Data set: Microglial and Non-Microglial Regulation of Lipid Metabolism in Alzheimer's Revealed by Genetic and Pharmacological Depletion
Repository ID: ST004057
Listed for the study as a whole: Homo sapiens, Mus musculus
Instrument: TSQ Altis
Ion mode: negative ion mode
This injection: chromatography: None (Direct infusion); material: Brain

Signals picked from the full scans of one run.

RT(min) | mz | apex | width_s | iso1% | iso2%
0.16 | 786.8 | 1.1e5 | 10 | - | -
0.16 | 759.0 | 1.1e5 | 4 | - | -
0.16 | 924.2 | 1.0e5 | 4 | - | -
0.16 | 692.1 | 1.0e5 | 11 | - | -
0.16 | 684.9 | 1.0e5 | 7 | - | -
0.16 | 783.1 | 9.8e4 | 29 | - | -
0.16 | 824.8 | 9.2e4 | 11 | - | -
0.16 | 656.8 | 9.1e4 | 6 | - | -
0.16 | 625.8 | 8.5e4 | 30 | - | -
0.16 | 965.8 | 8.3e4 | 8 | - | -
0.16 | 868.0 | 8.2e4 | 10 | - | -
0.16 | 987.7 | 8.1e4 | 22 | - | -
0.16 | 927.6 | 7.3e4 | 26 | - | -
0.16 | 912.3 | 7.0e4 | 7 | - | -
0.16 | 894.4 | 6.5e4 | 12 | - | -
0.16 | 931.1 | 5.6e4 | 9 | - | -
0.16 | 934.7 | 5.2e4 | 5 | - | -
0.16 | 981.0 | 4.8e4 | 9 | - | -
0.17 | 728.5 | 1.8e5 | 9 | - | -
0.17 | 928.6 | 1.3e5 | 8 | - | -
0.17 | 670.5 | 1.2e5 | 4 | - | -
0.17 | 704.6 | 1.1e5 | 12 | 72 | -
0.17 | 668.6 | 1.1e5 | 13 | - | -
0.17 | 683.7 | 1.1e5 | 10 | - | -
0.17 | 714.8 | 1.1e5 | 7 | - | -
0.17 | 804.8 | 1.1e5 | 12 | - | -
0.17 | 712.3 | 9.7e4 | 21 | - | -
0.17 | 870.5 | 9.4e4 | 14 | - | -
0.17 | 726.1 | 9.3e4 | 3 | - | -
0.17 | 896.5 | 9.2e4 | 16 | - | -
0.17 | 875.9 | 8.7e4 | 15 | - | -
0.17 | 660.7 | 8.7e4 | 5 | - | -
0.17 | 745.7 | 8.6e4 | 6 | - | -
0.17 | 915.5 | 8.1e4 | 7 | - | -
0.17 | 904.1 | 8.0e4 | 5 | - | -
0.17 | 927.4 | 7.5e4 | 17 | - | -
0.17 | 733.6 | 7.1e4 | 5 | - | -
0.17 | 663.7 | 7.0e4 | 15 | - | -
0.17 | 936.1 | 6.8e4 | 9 | - | -
0.17 | 608.0 | 6.4e4 | 6 | - | -
0.17 | 932.3 | 6.0e4 | 6 | - | -
0.17 | 979.4 | 4.7e4 | 9 | - | -
0.19 | 750.7 | 2.0e5 | 10 | - | -
0.19 | 886.2 | 1.5e5 | 8 | 79 | -
0.19 | 770.6 | 1.3e5 | 10 | - | -
0.19 | 730.3 | 1.3e5 | 8 | - | -
0.19 | 780.9 | 1.3e5 | 18 | - | -
0.19 | 899.3 | 1.2e5 | 9 | - | -
0.19 | 752.4 | 1.1e5 | 24 | - | -
0.19 | 682.6 | 1.1e5 | 14 | - | -
0.19 | 674.2 | 1.0e5 | 9 | - | -
0.19 | 877.4 | 1.0e5 | 11 | - | -
0.19 | 624.3 | 8.7e4 | 4 | - | -
0.19 | 804.2 | 8.5e4 | 9 | - | -
0.19 | 917.6 | 8.5e4 | 6 | - | -
0.19 | 749.0 | 8.2e4 | 10 | - | -
0.19 | 945.3 | 8.2e4 | 17 | - | -
0.19 | 901.7 | 8.1e4 | 17 | - | -
0.19 | 617.9 | 7.7e4 | 9 | - | -
0.19 | 922.0 | 7.5e4 | 9 | 91 | -
0.19 | 926.2 | 7.5e4 | 9 | - | -
0.19 | 619.2 | 6.8e4 | 6 | - | -
0.19 | 963.4 | 6.8e4 | 12 | - | -
0.19 | 873.3 | 6.8e4 | 9 | - | -
0.19 | 953.6 | 6.8e4 | 6 | - | -
0.19 | 993.3 | 6.7e4 | 18 | - | -
0.19 | 973.9 | 6.3e4 | 11 | 85 | -
0.19 | 951.3 | 5.7e4 | 9 | - | -
0.20 | 834.5 | 9.9e5 | 17 | - | -
0.20 | 816.7 | 1.2e5 | 7 | - | -
0.20 | 758.4 | 1.1e5 | 16 | - | -
0.20 | 797.5 | 1.1e5 | 11 | - | -
0.20 | 800.3 | 1.1e5 | 12 | - | -
0.20 | 700.0 | 1.0e5 | 11 | - | -
0.20 | 859.0 | 9.6e4 | 8 | - | -
0.20 | 697.9 | 9.2e4 | 11 | - | -
0.20 | 807.8 | 8.7e4 | 10 | - | -
0.20 | 665.7 | 8.7e4 | 2 | - | -
0.20 | 934.3 | 8.7e4 | 7 | - | -
0.20 | 736.7 | 8.6e4 | 10 | - | -
0.20 | 737.6 | 7.8e4 | 11 | - | -
0.20 | 999.4 | 7.7e4 | 4 | - | -
0.20 | 802.4 | 7.2e4 | 5 | - | -
0.20 | 905.6 | 7.2e4 | 15 | - | -
0.20 | 615.9 | 7.2e4 | 10 | - | -
0.20 | 637.8 | 6.9e4 | 6 | - | -
0.20 | 633.6 | 6.8e4 | 21 | - | -
0.20 | 995.8 | 6.1e4 | 5 | - | -
0.20 | 984.6 | 6.0e4 | 11 | - | -
0.21 | 885.6 | 2.0e5 | 22 | - | -
0.21 | 709.4 | 1.8e5 | 25 | - | -
0.21 | 726.5 | 1.5e5 | 18 | - | -
0.21 | 845.3 | 1.3e5 | 10 | - | -
0.21 | 798.6 | 1.2e5 | 20 | - | -
0.21 | 890.2 | 1.2e5 | 7 | - | -
0.21 | 716.0 | 1.2e5 | 11 | - | -
0.21 | 641.0 | 1.2e5 | 10 | - | -
0.21 | 716.7 | 1.2e5 | 8 | - | -
0.21 | 821.1 | 1.0e5 | 5 | - | -
0.21 | 626.7 | 1.0e5 | 7 | - | -
